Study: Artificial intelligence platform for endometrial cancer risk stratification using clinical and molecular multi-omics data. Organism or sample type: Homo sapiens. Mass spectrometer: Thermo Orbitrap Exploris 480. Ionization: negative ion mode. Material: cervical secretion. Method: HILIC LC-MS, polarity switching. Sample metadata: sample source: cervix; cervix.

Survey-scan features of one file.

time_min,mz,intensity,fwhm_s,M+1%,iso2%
5.90,165.005,2.3e6,5,6,-
5.90,290.020,2.2e6,4,-,-
5.90,312.002,1.3e6,3,-,-
5.90,1065.922,8.8e5,4,45,-
5.90,330.167,5.6e5,4,-,-
5.90,193.036,4.4e5,5,-,-
5.90,248.973,4.0e5,15,-,-
5.90,344.183,3.4e5,3,-,-
5.90,247.014,3.2e5,4,-,-
5.90,233.067,2.9e5,7,-,-
5.90,596.008,2.5e5,3,-,-
5.90,586.069,2.4e5,3,-,-
5.90,602.042,2.2e5,3,-,-
5.90,535.083,2.2e5,4,-,-
5.91,73.030,7.3e5,7,-,-
5.91,121.030,6.1e5,21,-,-
5.91,327.046,2.7e5,4,-,-
5.92,171.006,5.6e5,6,-,-
5.92,469.242,3.7e5,10,-,-
5.92,337.078,2.8e5,10,-,-
5.92,445.205,2.8e5,4,-,-
5.92,1035.983,2.7e5,3,-,-
5.92,231.027,2.4e5,9,-,-
5.93,819.872,1.3e6,4,23,-
5.93,216.099,1.2e6,5,-,-
5.93,145.062,9.0e5,11,-,-
5.93,327.976,8.5e5,5,-,-
5.93,292.167,4.1e5,6,-,-
5.93,152.996,3.8e5,6,-,-
5.94,255.110,1.5e6,5,11,-
5.94,185.093,1.1e6,5,7,-
5.94,225.099,6.5e5,5,-,-
5.94,357.251,3.9e5,5,-,-
5.94,161.057,3.7e5,5,-,-
5.94,216.051,3.4e5,8,-,-
5.94,344.121,3.1e5,4,-,-
5.94,350.109,2.7e5,9,-,-
5.94,262.093,2.2e5,7,-,-
5.95,290.088,1.1e6,6,12,-
5.95,566.191,4.1e5,6,25,74
